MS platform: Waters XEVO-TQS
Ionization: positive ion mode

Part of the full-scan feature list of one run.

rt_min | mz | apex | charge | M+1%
4.26 | 227.358 | 2.5e6 | - | -
4.26 | 181.851 | 2.3e6 | - | -
4.26 | 190.235 | 2.2e6 | - | -
4.28 | 191.515 | 2.9e6 | - | -
4.28 | 134.807 | 2.4e6 | - | -
4.28 | 133.143 | 2.4e6 | - | -
4.29 | 202.972 | 2.9e6 | - | -
4.29 | 181.787 | 2.3e6 | - | -
4.29 | 163.481 | 1.8e6 | - | -
4.31 | 446.128 | 3.3e6 | - | -
4.31 | 121.174 | 3.2e6 | - | -
4.31 | 130.070 | 2.9e6 | - | -
4.31 | 120.790 | 2.7e6 | - | -
4.31 | 446.192 | 2.6e6 | - | -
4.31 | 203.100 | 2.5e6 | - | -
4.31 | 175.450 | 2.4e6 | - | -
4.31 | 178.778 | 2.4e6 | - | -
4.31 | 184.219 | 2.3e6 | - | -
4.31 | 163.737 | 2.3e6 | - | -
4.31 | 161.817 | 2.0e6 | - | -
4.31 | 182.299 | 1.9e6 | - | -
4.33 | 445.936 | 3.8e6 | - | -
4.33 | 172.634 | 3.6e6 | - | -
4.33 | 217.053 | 3.4e6 | - | -
4.33 | 445.680 | 3.4e6 | - | -
4.33 | 445.808 | 3.1e6 | - | -
4.33 | 446.064 | 3.0e6 | - | -
4.33 | 445.616 | 3.0e6 | - | -
4.33 | 446.000 | 2.9e6 | - | -
4.33 | 446.256 | 2.9e6 | - | -
4.33 | 445.872 | 2.5e6 | - | -
4.33 | 149.464 | 2.4e6 | - | -
4.33 | 160.409 | 2.3e6 | - | -
4.33 | 110.805 | 2.0e6 | - | -
4.34 | 445.744 | 3.1e6 | - | -
4.34 | 446.320 | 3.1e6 | - | -
4.34 | 202.716 | 2.9e6 | - | -
4.34 | 279.266 | 2.8e6 | - | -
4.34 | 137.623 | 2.6e6 | - | -
4.34 | 191.963 | 2.5e6 | - | -
4.34 | 180.442 | 2.4e6 | - | -
4.34 | 127.574 | 2.0e6 | - | -
4.34 | 120.534 | 2.0e6 | - | -
4.36 | 172.570 | 3.4e6 | - | -
4.36 | 121.942 | 3.3e6 | - | -
4.36 | 194.908 | 2.4e6 | - | -
4.36 | 142.999 | 2.2e6 | - | -
4.36 | 161.497 | 2.2e6 | - | -
4.36 | 139.607 | 2.1e6 | - | -
4.36 | 164.249 | 2.1e6 | - | -
4.36 | 147.352 | 2.1e6 | - | -
4.36 | 166.937 | 2.0e6 | - | -
4.36 | 137.751 | 1.8e6 | - | -
4.38 | 122.070 | 3.3e6 | - | -
4.38 | 117.077 | 3.2e6 | - | -
4.38 | 150.232 | 3.0e6 | - | -
4.38 | 560.313 | 3.0e6 | - | -
4.38 | 147.736 | 2.8e6 | - | -
4.38 | 559.801 | 2.7e6 | - | -
4.38 | 560.185 | 2.6e6 | - | -
4.38 | 560.121 | 2.3e6 | - | -
4.39 | 121.878 | 2.3e6 | - | -
4.39 | 559.865 | 2.3e6 | - | -
4.39 | 138.519 | 2.2e6 | - | -
4.39 | 183.963 | 2.1e6 | - | -
4.39 | 137.879 | 2.1e6 | - | -
4.39 | 121.238 | 1.9e6 | - | -
4.39 | 138.199 | 1.8e6 | - | -
4.41 | 226.718 | 3.6e6 | - | -
4.41 | 127.830 | 3.0e6 | - | -
4.41 | 162.009 | 2.3e6 | - | -
4.41 | 524.726 | 2.1e6 | - | -
4.41 | 124.950 | 2.0e6 | - | -
4.41 | 207.069 | 1.9e6 | - | -
4.43 | 521.270 | 3.8e6 | - | -
4.43 | 216.605 | 2.8e6 | - | -
4.43 | 521.014 | 2.8e6 | - | -
4.43 | 218.333 | 2.4e6 | - | -
4.43 | 176.218 | 2.4e6 | - | -
4.43 | 183.899 | 2.2e6 | - | -
4.44 | 521.142 | 3.5e6 | - | -
4.44 | 520.822 | 3.4e6 | - | -
4.44 | 520.950 | 3.3e6 | - | -
4.44 | 521.398 | 2.7e6 | - | -
4.44 | 167.001 | 2.7e6 | - | -
4.44 | 524.918 | 2.6e6 | - | -
4.44 | 181.915 | 2.5e6 | - | -
4.44 | 256.993 | 2.5e6 | - | -
4.44 | 159.897 | 2.4e6 | - | -
4.44 | 189.403 | 2.1e6 | - | -
4.44 | 142.743 | 1.8e6 | - | -
4.46 | 218.397 | 3.7e6 | - | -
4.46 | 176.154 | 3.4e6 | - | -
4.46 | 192.027 | 3.1e6 | - | -
4.46 | 132.695 | 3.0e6 | - | -
4.46 | 135.127 | 3.0e6 | - | -
4.46 | 124.758 | 2.8e6 | - | -
4.46 | 120.598 | 2.6e6 | - | -
4.46 | 519.478 | 2.6e6 | - | -
4.46 | 143.127 | 2.5e6 | - | -
4.46 | 216.477 | 1.7e6 | - | -
4.48 | 131.351 | 3.0e6 | - | -
4.48 | 180.378 | 2.0e6 | - | -
4.49 | 191.387 | 3.3e6 | - | -
4.49 | 174.234 | 3.3e6 | - | -
4.49 | 132.567 | 2.7e6 | - | -
4.49 | 202.844 | 2.5e6 | - | -
4.49 | 166.681 | 1.7e6 | - | -
4.49 | 161.753 | 1.6e6 | - | -
4.51 | 176.090 | 3.6e6 | - | -
4.51 | 191.835 | 2.9e6 | - | -
4.51 | 189.659 | 2.7e6 | - | -
4.51 | 164.121 | 2.5e6 | - | -
4.51 | 164.185 | 2.1e6 | - | -
4.51 | 129.110 | 2.0e6 | - | -
4.51 | 195.164 | 1.9e6 | - | -
4.51 | 124.886 | 1.9e6 | - | -
4.51 | 178.074 | 1.9e6 | - | -
4.51 | 228.894 | 1.9e6 | - | -
4.51 | 207.005 | 1.8e6 | - | -
4.51 | 206.813 | 1.8e6 | - | -
4.51 | 135.063 | 1.7e6 | - | -
4.51 | 147.416 | 1.6e6 | - | -
4.53 | 279.266 | 2.5e6 | - | -
4.53 | 175.578 | 2.5e6 | - | -
4.53 | 119.574 | 2.3e6 | - | -
4.53 | 206.749 | 2.2e6 | - | -
4.53 | 203.228 | 1.8e6 | - | -
4.54 | 122.006 | 3.0e6 | - | -
4.54 | 206.941 | 2.4e6 | - | -
4.54 | 226.526 | 2.3e6 | - | -
4.54 | 217.181 | 2.0e6 | - | -
4.54 | 121.878 | 1.9e6 | - | -
4.54 | 195.100 | 1.9e6 | - | -
4.56 | 128.022 | 3.3e6 | - | -
4.56 | 137.815 | 2.7e6 | - | -
4.56 | 194.780 | 2.5e6 | - | -
4.56 | 162.073 | 2.2e6 | - | -
4.56 | 175.450 | 2.2e6 | - | -
4.56 | 122.198 | 1.9e6 | - | -
4.58 | 149.336 | 3.0e6 | - | -
4.58 | 139.031 | 2.9e6 | - | -
4.58 | 164.313 | 2.4e6 | - | -
4.58 | 137.879 | 2.4e6 | - | -
4.58 | 256.801 | 2.3e6 | - | -
4.58 | 179.162 | 2.3e6 | - | -
4.58 | 134.615 | 2.1e6 | - | -
4.58 | 133.207 | 2.1e6 | - | -
4.58 | 276.770 | 2.0e6 | - | -
4.58 | 288.739 | 1.9e6 | - | -
4.60 | 175.386 | 3.6e6 | - | -
4.60 | 202.460 | 3.0e6 | - | -
4.60 | 176.218 | 2.8e6 | - | -
4.60 | 189.979 | 2.7e6 | - | -
4.60 | 120.662 | 2.4e6 | - | -
4.60 | 194.972 | 2.4e6 | - | -
4.60 | 183.963 | 2.2e6 | - | -
4.60 | 134.103 | 2.1e6 | - | -
4.61 | 120.214 | 3.1e6 | - | -
4.61 | 256.609 | 2.7e6 | - | -
4.61 | 192.155 | 2.5e6 | - | -
4.61 | 142.743 | 2.1e6 | - | -
4.61 | 137.687 | 1.7e6 | - | -
4.61 | 188.699 | 1.5e6 | - | -
4.63 | 163.481 | 2.7e6 | - | -
4.63 | 194.716 | 2.4e6 | - | -
4.63 | 177.690 | 2.3e6 | - | -
4.63 | 121.686 | 1.9e6 | - | -
4.63 | 191.515 | 1.8e6 | - | -
4.63 | 88.979 | 1.7e6 | - | -
4.65 | 125.014 | 2.9e6 | - | -
4.65 | 191.899 | 2.8e6 | - | -
4.65 | 190.235 | 2.7e6 | - | -
4.66 | 172.570 | 3.2e6 | - | -
4.66 | 121.942 | 3.1e6 | - | -
4.66 | 130.070 | 2.5e6 | - | -
4.66 | 121.750 | 2.3e6 | - | -
4.66 | 120.278 | 2.1e6 | - | -
4.66 | 131.607 | 2.1e6 | - | -
4.68 | 603.708 | 3.6e6 | - | -
4.68 | 489.843 | 3.6e6 | - | -
4.68 | 490.419 | 3.1e6 | - | -
4.68 | 191.707 | 2.8e6 | - | -
4.68 | 129.686 | 2.7e6 | - | -
4.68 | 148.312 | 2.5e6 | - | -
4.68 | 129.942 | 2.3e6 | - | -
4.68 | 119.446 | 2.2e6 | - | -
4.68 | 256.993 | 2.2e6 | - | -
4.68 | 256.481 | 2.0e6 | - | -
4.68 | 132.439 | 1.9e6 | - | -
4.70 | 604.156 | 3.5e6 | - | -
4.70 | 490.355 | 3.4e6 | - | -
4.70 | 603.772 | 3.4e6 | - | -
4.70 | 603.900 | 3.2e6 | - | -
4.70 | 256.417 | 2.4e6 | - | -
4.70 | 207.133 | 2.2e6 | - | -
4.70 | 142.551 | 1.9e6 | - | -
4.70 | 88.659 | 1.9e6 | - | -
4.70 | 127.638 | 1.7e6 | - | -
4.71 | 604.028 | 3.7e6 | - | -
4.71 | 603.836 | 3.2e6 | - | -
4.71 | 192.091 | 3.0e6 | - | -
4.71 | 604.348 | 2.4e6 | - | -
4.71 | 218.333 | 2.3e6 | - | -
4.71 | 128.278 | 2.2e6 | - | -
4.71 | 163.673 | 2.0e6 | - | -
4.71 | 183.899 | 2.0e6 | - | -
4.73 | 176.346 | 3.0e6 | - | -
4.73 | 216.669 | 3.0e6 | - | -
4.73 | 121.110 | 2.9e6 | - | -
4.73 | 194.972 | 2.8e6 | - | -
4.73 | 177.818 | 2.7e6 | - | -
4.73 | 135.063 | 2.3e6 | - | -
4.73 | 283.043 | 2.2e6 | - | -
4.73 | 166.937 | 2.2e6 | - | -
4.73 | 161.369 | 1.9e6 | - | -
4.73 | 88.915 | 1.8e6 | - | -
4.75 | 132.631 | 3.3e6 | - | -
4.75 | 121.814 | 3.0e6 | - | -
4.75 | 159.385 | 2.1e6 | - | -
4.76 | 142.871 | 3.0e6 | - | -
4.76 | 138.583 | 2.7e6 | - | -
4.76 | 139.223 | 2.6e6 | - | -
4.76 | 183.963 | 2.4e6 | - | -
4.76 | 143.127 | 2.4e6 | - | -
4.76 | 166.681 | 1.9e6 | - | -
4.76 | 162.073 | 1.9e6 | - | -
4.76 | 176.282 | 1.6e6 | - | -
4.78 | 120.918 | 3.0e6 | - | -
4.78 | 163.545 | 2.9e6 | - | -
4.78 | 111.125 | 2.8e6 | - | -
4.78 | 191.579 | 2.0e6 | - | -
4.80 | 190.299 | 2.7e6 | - | -
4.80 | 239.711 | 2.5e6 | - | -
4.80 | 239.839 | 2.2e6 | - | -
4.81 | 128.150 | 2.8e6 | - | -
4.81 | 206.621 | 2.6e6 | - | -
4.81 | 129.558 | 2.1e6 | - | -
4.81 | 203.036 | 2.0e6 | - | -
4.81 | 177.370 | 2.0e6 | - | -
4.81 | 177.690 | 1.9e6 | - | -
4.83 | 122.070 | 2.8e6 | - | -
4.83 | 164.185 | 2.7e6 | - | -
4.83 | 134.935 | 2.4e6 | - | -
4.83 | 130.134 | 2.2e6 | - | -
4.83 | 138.071 | 2.1e6 | - | -
4.83 | 131.735 | 2.1e6 | - | -
4.83 | 256.481 | 2.0e6 | - | -
4.85 | 138.455 | 2.6e6 | - | -
4.85 | 257.057 | 2.2e6 | - | -
4.85 | 228.702 | 2.2e6 | - | -
4.85 | 207.069 | 2.1e6 | - | -
4.85 | 130.006 | 1.9e6 | - | -
4.86 | 127.894 | 2.8e6 | - | -
4.86 | 191.643 | 2.7e6 | - | -
4.86 | 256.801 | 2.4e6 | - | -
4.86 | 149.336 | 2.3e6 | - | -
4.88 | 175.770 | 2.9e6 | - | -
4.88 | 142.679 | 2.8e6 | - | -
4.88 | 164.249 | 2.4e6 | - | -
4.88 | 195.100 | 2.3e6 | - | -
4.88 | 202.652 | 2.2e6 | - | -
4.88 | 181.211 | 2.1e6 | - | -
4.90 | 174.298 | 2.4e6 | - | -
4.90 | 122.006 | 2.3e6 | - | -
4.90 | 189.595 | 2.2e6 | - | -
4.90 | 234.719 | 2.1e6 | - | -
4.90 | 134.743 | 2.1e6 | - | -
4.90 | 142.999 | 1.7e6 | - | -
4.91 | 191.899 | 3.0e6 | - | -
4.91 | 256.737 | 2.8e6 | - | -
4.91 | 137.879 | 2.5e6 | - | -
4.93 | 177.882 | 2.8e6 | - | -
4.93 | 175.578 | 2.8e6 | - | -
4.93 | 177.946 | 2.5e6 | - | -
4.95 | 176.154 | 3.0e6 | - | -
4.95 | 119.574 | 2.8e6 | - | -
4.95 | 180.442 | 2.6e6 | - | -
4.95 | 137.687 | 2.3e6 | - | -
4.95 | 184.155 | 2.1e6 | - | -
4.95 | 138.391 | 2.0e6 | - | -
4.95 | 162.073 | 1.9e6 | - | -
4.96 | 130.262 | 3.2e6 | - | -
4.96 | 133.143 | 2.9e6 | - | -
4.96 | 163.481 | 2.2e6 | - | -
4.96 | 111.061 | 1.9e6 | - | -
4.98 | 647.680 | 3.7e6 | - | -
4.98 | 647.616 | 3.5e6 | - | -
4.98 | 647.872 | 3.4e6 | - | -
4.98 | 533.623 | 3.2e6 | - | -
4.98 | 648.256 | 3.0e6 | - | -
4.98 | 194.844 | 2.9e6 | - | -
4.98 | 175.450 | 2.7e6 | - | -
4.98 | 121.622 | 2.6e6 | - | -
4.98 | 175.642 | 2.5e6 | - | -
4.98 | 647.744 | 2.4e6 | - | -
4.98 | 163.609 | 2.2e6 | - | -
4.98 | 203.164 | 2.0e6 | - | -
5.00 | 534.455 | 3.8e6 | - | -
5.00 | 120.662 | 3.5e6 | - | -
5.00 | 191.963 | 3.4e6 | - | -
5.00 | 139.095 | 3.4e6 | - | -
5.00 | 226.526 | 3.2e6 | - | -
5.00 | 534.647 | 2.9e6 | - | -
5.00 | 239.903 | 2.8e6 | - | -
5.00 | 534.583 | 2.7e6 | - | -
5.00 | 176.218 | 2.0e6 | - | -
5.01 | 127.766 | 3.1e6 | - | -
5.01 | 110.997 | 2.8e6 | - | -
5.01 | 142.615 | 2.8e6 | - | -
5.01 | 175.514 | 2.7e6 | - | -
5.01 | 120.534 | 2.5e6 | - | -
5.03 | 174.170 | 3.6e6 | - | -
5.03 | 609.021 | 3.4e6 | - | -
5.03 | 609.277 | 3.4e6 | - | -
5.03 | 216.605 | 2.5e6 | - | -
5.03 | 132.503 | 2.5e6 | - | -
5.03 | 239.967 | 2.4e6 | - | -
5.03 | 288.867 | 2.0e6 | - | -
5.03 | 239.647 | 1.9e6 | - | -
5.05 | 226.590 | 2.8e6 | - | -
5.05 | 239.711 | 2.2e6 | - | -
5.05 | 132.567 | 2.2e6 | - | -
5.05 | 142.551 | 1.9e6 | - | -
5.06 | 474.866 | 3.6e6 | - | -
5.06 | 475.250 | 3.3e6 | - | -
5.06 | 119.510 | 3.0e6 | - | -
5.06 | 256.609 | 2.2e6 | - | -
5.06 | 159.385 | 1.6e6 | - | -
5.08 | 475.378 | 3.0e6 | - | -
5.08 | 202.780 | 2.9e6 | - | -
5.08 | 475.442 | 2.7e6 | - | -
5.08 | 474.674 | 2.7e6 | - | -
5.08 | 117.141 | 2.6e6 | - | -
5.10 | 454.384 | 3.8e6 | - | -
5.10 | 256.993 | 3.4e6 | - | -
5.10 | 474.930 | 3.4e6 | - | -
5.10 | 475.314 | 3.3e6 | - | -
5.10 | 474.738 | 2.9e6 | - | -
5.10 | 88.915 | 2.5e6 | - | -
5.10 | 475.634 | 2.4e6 | - | -
5.10 | 121.686 | 2.3e6 | - | -
5.10 | 257.057 | 2.0e6 | - | -
5.11 | 163.481 | 2.6e6 | - | -
5.11 | 183.707 | 2.2e6 | - | -
5.13 | 190.171 | 3.1e6 | - | -
5.13 | 127.830 | 2.3e6 | - | -
5.13 | 137.815 | 2.0e6 | - | -
5.13 | 131.991 | 2.0e6 | - | -
5.15 | 217.181 | 3.8e6 | - | -
5.15 | 216.541 | 3.2e6 | - | -
5.15 | 128.214 | 3.0e6 | - | -
5.15 | 190.107 | 2.9e6 | - | -
5.15 | 122.134 | 2.8e6 | - | -
5.15 | 202.716 | 2.5e6 | - | -
5.15 | 256.673 | 2.4e6 | - | -
5.15 | 176.346 | 2.4e6 | - | -
5.15 | 143.191 | 2.1e6 | - | -
5.15 | 138.455 | 2.0e6 | - | -
5.16 | 163.801 | 3.1e6 | - | -
5.16 | 192.027 | 3.0e6 | - | -
5.16 | 121.750 | 2.9e6 | - | -
5.16 | 194.844 | 2.6e6 | - | -
5.18 | 256.865 | 3.6e6 | - | -
5.18 | 279.266 | 3.1e6 | - | -
5.18 | 132.631 | 2.8e6 | - | -
5.18 | 192.155 | 2.6e6 | - | -
5.18 | 75.346 | 2.6e6 | - | -
5.18 | 116.565 | 2.1e6 | - | -
5.20 | 189.595 | 2.8e6 | - | -
5.20 | 194.972 | 2.5e6 | - | -
5.20 | 189.403 | 2.3e6 | - | -
5.21 | 138.711 | 3.2e6 | - | -
5.21 | 133.015 | 3.0e6 | - | -
5.21 | 137.879 | 2.6e6 | - | -
5.21 | 134.679 | 2.5e6 | - | -
5.21 | 128.086 | 2.5e6 | - | -
5.21 | 191.579 | 2.1e6 | - | -
5.21 | 137.559 | 2.1e6 | - | -
5.23 | 692.291 | 3.2e6 | - | -
5.23 | 190.235 | 2.2e6 | - | -
5.23 | 124.950 | 2.0e6 | - | -
5.25 | 175.322 | 3.6e6 | - | -
5.25 | 175.770 | 3.1e6 | - | -
5.25 | 189.659 | 3.0e6 | - | -
5.25 | 692.163 | 2.9e6 | - | -
5.25 | 129.814 | 2.0e6 | - | -
5.25 | 127.702 | 2.0e6 | - | -
5.26 | 653.184 | 3.5e6 | - | -
5.26 | 176.026 | 2.8e6 | - | -
5.26 | 129.750 | 2.6e6 | - | -
5.26 | 179.034 | 2.5e6 | - | -
5.26 | 164.313 | 2.3e6 | - | -
5.26 | 147.800 | 1.9e6 | - | -
5.28 | 652.800 | 3.7e6 | - | -
5.28 | 216.669 | 3.6e6 | - | -
5.28 | 653.056 | 3.5e6 | - | -
5.28 | 578.618 | 3.5e6 | - | -
5.28 | 142.871 | 2.8e6 | - | -
5.28 | 128.022 | 2.6e6 | - | -
